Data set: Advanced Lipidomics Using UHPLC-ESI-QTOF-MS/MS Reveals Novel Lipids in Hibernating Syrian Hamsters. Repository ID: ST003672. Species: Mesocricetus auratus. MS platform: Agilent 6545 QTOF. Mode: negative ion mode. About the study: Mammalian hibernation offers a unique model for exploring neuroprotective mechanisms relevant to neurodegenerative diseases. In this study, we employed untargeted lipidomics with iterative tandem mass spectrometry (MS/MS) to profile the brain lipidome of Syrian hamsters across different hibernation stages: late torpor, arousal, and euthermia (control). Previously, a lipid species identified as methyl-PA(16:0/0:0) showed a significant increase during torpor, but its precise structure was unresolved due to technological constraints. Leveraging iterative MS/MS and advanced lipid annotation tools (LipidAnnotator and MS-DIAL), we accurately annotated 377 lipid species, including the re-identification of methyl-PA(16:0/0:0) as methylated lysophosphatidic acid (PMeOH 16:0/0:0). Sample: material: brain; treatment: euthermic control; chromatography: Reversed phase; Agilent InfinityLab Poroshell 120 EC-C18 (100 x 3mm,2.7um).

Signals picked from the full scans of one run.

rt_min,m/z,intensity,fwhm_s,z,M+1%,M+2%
4.32,723.595,2.1e4,3,1,39,11
4.32,325.184,1.9e4,4,1,18,6
4.32,118.924,1.9e4,187,-,-,-
4.32,291.200,1.7e4,4,1,18,-
4.32,311.168,1.6e4,4,1,20,5
4.32,465.307,1.5e4,111,-,-,-
4.32,305.215,1.4e4,4,1,15,5
4.32,339.199,1.3e4,4,1,27,6
4.32,613.541,1.2e4,6,1,38,10
4.32,423.310,1.1e4,4,-,-,-
4.35,377.307,5.0e4,6,1,24,-
4.39,297.279,6.7e4,4,1,22,3
4.39,443.337,4.7e4,3,1,26,4
4.43,459.326,1.1e4,44,-,-,-
4.47,323.295,1.4e4,4,1,30,-
4.67,431.337,3.1e4,3,1,25,5
4.78,401.327,2.2e4,3,1,28,5
4.79,311.295,1.4e5,4,1,20,2
4.87,337.311,2.3e5,4,1,21,2
4.92,445.353,4.1e4,3,1,26,7
5.02,1063.027,1.9e4,5,2,112,-
5.02,1074.018,1.2e4,5,2,109,-
5.04,363.326,2.7e4,4,1,29,5
5.08,445.354,4.2e5,4,1,24,4
5.08,421.308,1.3e4,4,1,26,35
5.14,471.368,1.5e4,5,1,29,6
5.25,325.311,1.5e4,5,1,27,4
5.32,351.326,3.4e4,4,1,23,3
5.40,928.470,9.8e3,5,2,85,-
5.49,958.481,9.1e3,5,2,99,-
5.50,917.479,2.7e4,9,2,98,-
5.55,778.514,1.6e4,4,1,51,28
5.73,804.529,2.4e4,5,1,48,18
5.79,339.326,5.1e4,5,1,25,3
5.81,881.518,3.3e4,4,1,46,15
5.85,365.342,4.4e4,5,1,28,4
5.98,939.520,1.9e4,5,1,50,15
5.99,857.519,2.4e5,5,1,45,11
5.99,1021.523,9.9e3,4,1,55,18
6.11,965.536,8.1e3,6,1,53,18
6.11,473.384,4.1e4,5,1,27,5
6.12,883.534,1.1e5,5,1,50,13
6.14,100.933,2.3e4,190,-,-,-
6.16,1544.868,1.7e4,6,1,87,43
6.18,769.502,2.8e4,5,1,43,12
6.32,940.000,2.5e4,168,-,-,-
6.33,822.541,8.4e4,5,1,43,14
6.33,795.517,1.1e4,6,1,51,14
6.43,353.342,1.2e4,7,1,28,5
6.57,806.546,3.0e5,5,1,46,14
6.58,888.550,9.0e3,6,1,48,18
6.76,809.517,9.3e3,6,1,43,14
6.91,835.534,3.4e4,8,1,45,13
6.93,909.549,2.5e4,6,1,53,17
7.02,808.560,3.4e4,6,1,46,15
7.08,568.494,1.5e4,7,1,35,8
7.09,861.549,1.0e4,7,1,55,-
7.15,1049.555,9.2e3,6,1,66,25
7.16,967.552,2.5e4,6,1,53,16
7.17,761.581,2.3e4,10,1,45,12
7.17,367.357,2.3e4,9,1,31,5
7.22,775.511,3.1e4,4,1,40,11
7.22,596.471,3.0e4,5,1,38,12
7.23,933.549,5.4e4,4,1,45,12
7.23,932.551,1.1e4,4,-,-,-
7.23,124.966,1.0e4,7,-,-,-
7.24,885.552,2.1e6,4,1,49,14
7.24,122.969,3.3e5,7,-,-,-
7.24,747.519,2.8e5,5,1,44,9
7.24,821.545,2.5e4,5,1,48,23
7.24,123.969,1.5e4,7,-,-,-
7.24,818.533,1.2e4,5,1,62,-
7.25,856.511,8.7e4,11,1,46,14
7.25,453.352,4.5e4,4,1,29,5
7.25,820.559,3.4e4,5,-,-,-
7.25,311.168,2.4e4,6,1,19,5
7.25,305.215,1.6e4,7,1,19,5
7.25,452.356,1.1e4,4,-,-,-
7.25,834.531,9.4e5,5,1,49,15
7.25,760.514,1.6e5,5,1,40,10
7.25,938.514,4.2e4,9,1,50,14
7.25,325.184,2.8e4,5,1,22,5
7.25,339.200,1.9e4,5,1,24,6
7.25,291.200,1.8e4,8,1,21,-
7.25,764.544,1.3e4,5,1,45,17
7.26,277.184,2.3e4,8,1,17,5
7.26,782.495,1.5e4,8,1,43,15
7.27,499.356,2.3e4,6,1,28,5
7.27,498.358,9.9e3,7,-,-,-
7.27,776.540,9.8e3,4,1,49,44
7.28,1020.516,1.2e4,10,1,58,-
7.28,740.567,8.1e3,5,1,49,16
7.29,826.583,1.2e4,4,1,42,12
7.29,803.563,8.2e3,4,1,57,29
7.30,832.549,1.3e4,6,1,50,-
7.30,118.924,2.7e4,10,-,-,-
7.30,579.393,9.3e3,18,1,48,21
7.31,479.323,3.9e4,13,1,33,13
7.33,861.548,8.6e3,11,-,-,-
7.38,594.510,9.5e4,6,1,39,8
7.40,864.576,8.1e4,7,1,47,14
7.40,946.578,1.8e4,7,1,54,17
7.43,773.533,1.3e4,13,1,46,14
7.49,797.533,2.7e4,6,1,48,14
7.50,787.596,1.5e4,7,1,43,13
7.50,872.563,1.2e4,8,1,51,16
7.50,790.560,5.8e4,7,1,44,12
7.50,808.510,1.1e4,13,1,48,-
7.51,786.528,5.3e4,14,1,45,-
7.56,784.549,9.3e3,8,1,55,-
7.58,890.590,9.9e3,9,1,59,19
7.59,838.538,1.1e4,7,1,54,-
7.61,762.509,3.4e5,8,1,50,11
7.61,844.510,4.2e4,7,1,46,13
7.61,810.528,1.5e4,17,1,48,-
7.61,808.548,1.4e4,6,1,45,-
7.61,926.513,1.2e4,8,1,56,16
7.66,850.571,2.6e4,6,1,47,16
7.72,840.576,1.4e5,8,1,47,13
7.73,1004.581,8.6e3,8,1,56,19
7.74,922.578,2.6e4,8,1,56,16
7.76,876.587,3.0e4,7,1,50,18
7.80,788.524,7.9e4,8,1,44,-
7.80,870.526,1.1e4,8,1,50,-
7.92,866.591,2.3e4,9,1,49,15
7.94,816.575,4.5e4,10,1,45,12
7.94,714.507,1.1e4,9,1,39,10
7.94,898.578,1.1e4,10,1,54,-
7.95,738.508,1.5e5,7,1,41,9
7.95,687.496,2.1e4,8,1,43,11
7.95,820.510,2.0e4,8,1,50,14
7.95,795.529,1.1e4,7,1,49,20
8.03,834.576,4.3e4,7,1,47,16
8.03,876.586,1.2e4,7,1,52,19
8.08,902.602,2.1e4,8,1,50,19
8.10,860.592,3.7e4,7,1,48,17
8.13,381.373,9.1e3,37,1,32,6
8.16,821.545,2.3e4,9,1,45,17
8.17,764.523,1.1e5,9,1,42,11
8.17,846.525,1.8e4,9,1,49,18
8.28,141.016,1.2e4,74,-,-,-
8.30,852.587,8.8e3,7,1,46,24
8.36,804.575,9.4e3,10,1,56,16
8.38,878.601,8.2e3,9,1,54,22
8.41,473.400,1.7e5,10,1,30,5
8.41,768.554,1.3e4,10,1,43,14
8.45,886.608,6.9e4,7,1,50,17
8.46,828.515,3.4e4,8,1,49,-
8.46,836.543,1.5e4,19,-,-,-
8.48,746.513,2.8e5,8,1,48,10
8.48,910.518,1.2e4,9,1,58,17
8.51,776.523,8.4e3,8,1,46,13
8.57,863.564,2.5e4,8,1,50,15
8.60,890.602,1.1e4,8,1,55,27
8.67,836.591,2.3e4,8,1,47,18
8.68,100.933,1.9e4,72,-,-,-
8.69,118.923,1.4e4,56,-,-,-
8.70,772.528,1.1e5,10,1,45,11
8.70,854.530,1.5e4,10,1,55,-
8.71,805.579,6.2e4,7,1,46,15
8.72,742.584,1.3e5,8,1,43,10
8.72,778.560,4.0e4,7,1,48,38
8.72,828.599,3.0e4,7,1,40,13
8.72,808.592,1.4e4,7,1,40,13
8.73,802.604,2.6e4,8,1,50,14
8.73,856.575,1.2e4,8,1,50,21
8.75,862.607,1.6e4,8,1,56,20
8.75,764.522,1.8e4,9,1,45,-
8.76,940.000,2.3e4,94,-,-,-
8.81,748.528,1.7e4,8,1,50,14
8.88,599.500,7.6e4,7,1,37,8
8.88,572.481,3.0e4,7,1,37,33
8.88,650.497,2.7e4,7,1,38,9
8.89,536.504,3.2e4,7,1,33,7
8.89,804.515,2.1e4,7,1,51,14
8.90,596.527,3.9e5,8,1,41,8
8.90,622.520,1.6e4,7,-,-,-
8.90,722.513,1.6e5,10,1,38,9
8.96,838.559,1.9e4,12,1,51,18
8.96,953.617,1.2e4,7,1,54,19
8.97,775.548,1.0e4,11,1,46,14
8.98,789.613,2.5e5,7,1,46,10
8.98,871.615,3.7e4,7,1,46,13
8.98,698.512,9.6e3,13,1,49,13
9.02,790.545,8.2e3,21,-,-,-
9.08,792.577,3.6e5,11,1,50,11
9.08,874.580,5.1e4,12,1,46,12
9.13,748.529,2.6e5,11,1,44,9
9.13,789.548,2.3e4,16,-,-,-
9.14,956.581,1.3e4,14,-,-,-
9.16,788.544,5.5e4,15,-,-,-
9.16,830.531,1.4e4,10,1,48,21
9.21,395.389,8.2e3,28,1,32,-
9.26,892.607,3.3e4,8,1,53,16
9.28,786.610,5.4e4,9,1,45,14
9.28,726.588,1.3e4,9,1,45,15
9.29,100.967,4.0e4,133,-,-,-
9.31,625.516,2.8e4,12,1,41,-
9.31,648.535,1.1e4,13,1,40,-
9.32,676.512,2.6e4,12,1,43,9
9.34,622.543,1.6e6,9,1,38,8
9.34,819.596,3.4e5,14,-,-,-
9.34,562.520,6.8e4,9,1,37,7
9.34,598.496,2.0e4,11,1,43,38
9.36,818.593,6.9e5,14,-,-,-
9.38,820.598,8.6e4,13,1,17,-
9.38,1578.168,1.5e4,11,1,102,49
9.39,122.969,2.9e4,41,-,-,-
9.41,902.600,8.6e3,18,-,-,-
9.44,900.594,6.8e4,18,1,46,-
9.44,766.538,3.6e4,8,1,49,13
9.46,982.597,1.6e4,19,1,50,17
9.48,724.528,1.0e4,22,1,50,-
9.59,954.544,1.2e4,13,1,55,21
9.60,790.540,5.8e5,11,1,51,12
9.60,872.542,5.4e4,11,1,48,14
9.61,878.602,2.9e4,8,1,52,19
9.64,904.619,1.4e5,8,1,50,16
9.68,844.606,3.8e4,16,1,52,15
9.71,598.541,8.1e3,9,-,-,-
9.72,716.523,8.1e4,10,1,43,11
9.72,926.609,8.2e3,17,-,-,-
9.74,605.477,1.6e4,9,1,41,11
9.74,798.526,1.1e4,11,1,45,14
9.78,868.607,7.1e4,10,1,50,14
9.79,950.609,1.5e4,10,1,52,18
9.85,748.528,1.1e4,10,1,51,-
9.99,742.539,1.0e5,12,1,43,11
9.99,824.543,1.9e4,11,1,47,14
10.09,610.541,3.6e4,9,1,39,10
10.09,848.542,5.0e4,12,1,49,15
10.10,766.540,3.7e5,11,1,49,11
10.10,862.607,2.8e4,9,1,55,18
10.11,930.544,1.7e4,14,1,47,18
10.12,888.625,5.1e5,10,1,53,19
10.18,788.625,1.6e4,9,1,49,-
10.19,791.600,8.3e3,9,1,55,18
10.37,119.036,1.3e4,127,-,-,-
10.49,880.618,2.7e4,10,1,48,18
10.49,940.000,2.3e4,66,-,-,-
10.49,789.572,1.6e4,10,1,44,13
10.52,906.633,1.7e4,10,1,57,-
10.58,118.924,1.4e4,71,-,-,-
10.67,832.606,1.1e4,15,1,50,16
10.68,832.546,1.1e4,11,-,-,-
10.70,750.544,6.3e4,10,1,46,11
10.80,816.591,1.4e4,14,-,-,-
10.81,818.563,1.1e4,11,1,50,17
10.83,815.588,2.8e4,14,-,-,-
10.84,938.549,1.1e4,11,1,55,-
10.85,774.545,2.2e5,11,1,44,-
10.85,856.547,3.0e4,11,1,51,-
10.96,699.520,1.5e4,13,-,-,-
11.00,864.623,1.6e4,9,1,54,-
11.02,776.559,8.1e4,13,1,42,-
11.02,858.560,1.2e4,16,1,53,-
11.03,805.615,9.8e3,15,1,26,-
11.04,890.640,1.6e5,8,1,48,16
11.05,864.534,8.5e3,11,1,52,-
11.06,700.528,1.5e5,10,1,39,8
11.06,782.531,2.2e4,10,1,43,13
11.06,804.611,2.1e4,15,-,-,-
11.15,930.596,8.8e3,7,1,62,28
11.16,770.615,2.0e5,7,1,43,10
11.16,806.592,7.1e4,7,1,42,40
11.16,884.607,1.6e4,7,1,53,-
11.16,912.637,1.1e4,8,1,58,19
11.17,833.611,1.1e5,8,-,-,-
11.17,830.635,4.1e4,7,1,48,-
11.17,836.622,1.7e4,7,1,44,14
11.17,874.557,1.1e4,7,1,51,-
11.18,792.554,6.7e4,6,1,46,12
11.19,834.612,5.4e4,8,1,32,-
11.22,859.626,9.6e4,5,1,43,15
11.22,856.643,5.0e4,9,1,49,14
11.22,882.646,3.0e4,5,1,48,14
11.22,910.623,1.4e4,5,1,54,-
11.22,862.639,1.4e4,5,1,44,-
11.22,725.532,1.1e4,8,-,-,-
11.22,1498.165,9.0e3,5,1,89,47
11.22,938.654,9.0e3,7,1,62,19
11.22,842.631,8.2e3,5,1,46,17
11.23,796.631,2.2e5,5,1,46,11
11.23,832.607,6.6e4,5,-,-,-
11.23,1524.180,1.9e4,4,1,90,44
11.24,890.549,1.6e4,11,1,51,16
11.24,902.639,1.4e4,5,1,47,20
11.24,876.623,1.1e4,5,1,48,54
11.25,726.545,4.7e5,8,1,45,10
11.26,808.547,5.7e4,10,1,45,-
11.28,750.545,3.4e5,7,1,50,11
11.28,1292.086,1.1e4,5,1,89,39
11.28,842.726,8.1e3,7,1,56,27
11.29,832.547,4.8e4,7,1,47,17
11.29,724.518,8.7e3,7,-,-,-
11.30,624.560,4.7e6,7,1,57,12
11.30,627.535,3.5e5,7,1,37,8
11.30,564.536,3.1e5,6,1,37,7
11.30,1130.078,1.3e4,4,1,74,32
11.30,914.549,1.3e4,7,1,56,-
11.31,650.552,5.4e4,7,1,34,9
11.31,649.556,1.1e4,7,-,-,-
11.31,610.540,8.9e3,7,1,44,15
11.32,600.513,1.8e5,6,1,37,33
11.32,678.529,1.4e5,7,1,40,8
11.32,848.807,1.9e4,6,1,57,18
11.33,820.776,1.2e4,6,-,-,-
11.33,112.985,1.1e4,35,-,-,-
11.35,899.646,1.2e4,5,1,56,19
11.36,817.644,5.8e4,5,1,46,12
11.37,675.520,8.2e4,6,1,45,10
11.39,820.608,2.7e5,5,1,43,11
11.39,902.610,5.7e4,5,1,48,14
11.39,776.559,2.4e4,6,1,45,-
11.39,984.612,1.7e4,5,1,57,18
11.42,796.630,5.9e4,4,1,51,13
11.42,896.638,1.5e4,6,1,56,18
11.42,856.651,1.3e4,5,1,47,-
11.42,832.606,8.8e3,5,-,-,-
11.43,859.625,9.1e3,5,1,58,22
11.44,822.645,8.7e4,4,1,49,13
11.44,882.666,1.8e4,4,1,51,16
11.44,858.623,8.9e3,4,-,-,-
11.46,816.576,1.8e4,17,1,46,-
11.46,790.596,9.1e3,4,1,46,39
11.47,752.559,7.2e4,8,1,42,10
11.47,814.641,7.1e4,4,1,48,14
11.47,754.619,1.9e4,4,1,44,11
11.48,701.536,1.2e5,4,1,45,10
11.48,768.553,1.4e4,4,1,47,-
11.50,906.634,4.0e4,4,1,49,19
11.50,840.656,3.9e4,4,1,49,15
11.50,780.634,8.9e3,4,1,53,15
11.51,846.624,6.4e5,6,1,51,13
11.51,650.573,3.5e5,4,1,41,8
11.51,794.571,3.0e5,4,1,44,11
11.51,876.572,1.9e4,5,1,51,16
11.51,590.551,1.3e4,5,1,38,9
11.51,764.559,1.2e4,4,1,42,15
11.51,704.544,1.1e4,6,1,38,-
11.52,928.626,1.0e5,8,1,48,14
11.52,465.306,2.1e4,38,-,-,-
11.52,653.546,1.0e4,7,1,43,12
11.53,529.461,3.2e4,5,1,37,8
11.53,1010.628,2.2e4,9,1,54,17
11.53,651.520,1.2e4,5,1,40,-
11.55,842.592,2.1e4,18,1,52,20
11.55,818.575,8.5e3,4,1,51,-
11.57,872.638,5.0e4,5,-,-,-
11.57,954.640,1.1e4,5,1,57,18
11.58,772.630,1.0e5,3,1,41,11
11.58,832.651,2.6e4,3,1,50,-
11.58,676.586,1.0e4,5,1,45,12
11.58,808.607,2.2e4,4,1,47,40
11.58,423.419,2.1e4,9,1,29,5
11.58,851.592,8.6e3,3,-,-,-
11.59,744.555,3.1e5,4,1,43,9
11.59,826.557,4.2e4,4,1,50,13
11.59,775.596,4.0e4,4,-,-,-
11.59,835.626,2.5e4,4,1,57,20
11.59,908.560,1.3e4,5,1,52,15
11.60,798.646,7.2e4,4,1,48,13
11.60,858.666,2.1e4,4,1,48,16
11.60,714.543,1.7e4,4,1,42,11
11.60,916.655,1.3e4,3,1,56,22
11.60,877.607,9.3e3,3,1,53,17
11.61,890.640,2.6e5,3,1,50,16
11.61,834.622,2.0e4,8,-,-,-
11.62,626.572,1.7e5,4,1,37,8
11.62,776.561,5.9e4,4,1,50,-
11.62,858.562,8.6e3,4,1,55,-
11.63,770.570,1.1e5,4,1,48,11
11.63,866.672,5.5e4,4,1,51,15
11.63,852.574,2.0e4,4,1,50,19
11.63,869.648,1.9e4,4,-,-,-
11.63,842.624,1.8e4,4,1,61,-
11.63,806.650,1.4e4,4,1,49,18
11.63,629.547,1.1e4,4,1,43,10
11.63,852.647,1.0e4,3,1,55,-
11.63,784.630,5.1e4,4,1,43,12
11.63,844.643,1.4e4,4,1,49,-
11.63,834.562,9.0e3,5,1,47,-
11.64,820.607,1.7e4,4,1,44,38
11.64,459.325,1.1e4,27,1,39,-
11.65,810.647,2.2e5,3,1,48,13
11.65,873.642,6.7e4,4,1,44,13
11.65,870.665,5.0e4,4,1,48,-
11.65,952.670,1.4e4,3,1,58,-
11.65,849.626,1.1e4,4,1,31,-
11.65,924.639,1.1e4,4,1,55,-
11.65,551.483,8.7e3,4,1,37,-
11.66,740.559,1.7e4,5,1,47,12
11.67,801.610,1.1e5,3,1,47,12
11.67,908.650,5.9e4,3,1,50,18
11.67,702.603,1.0e4,4,1,54,14
11.68,283.263,2.5e5,28,1,15,-
11.68,670.598,8.3e3,4,1,49,15
11.70,816.657,1.1e5,3,1,47,13
11.70,623.573,3.2e4,5,1,40,11
11.70,792.612,3.1e4,3,1,49,38
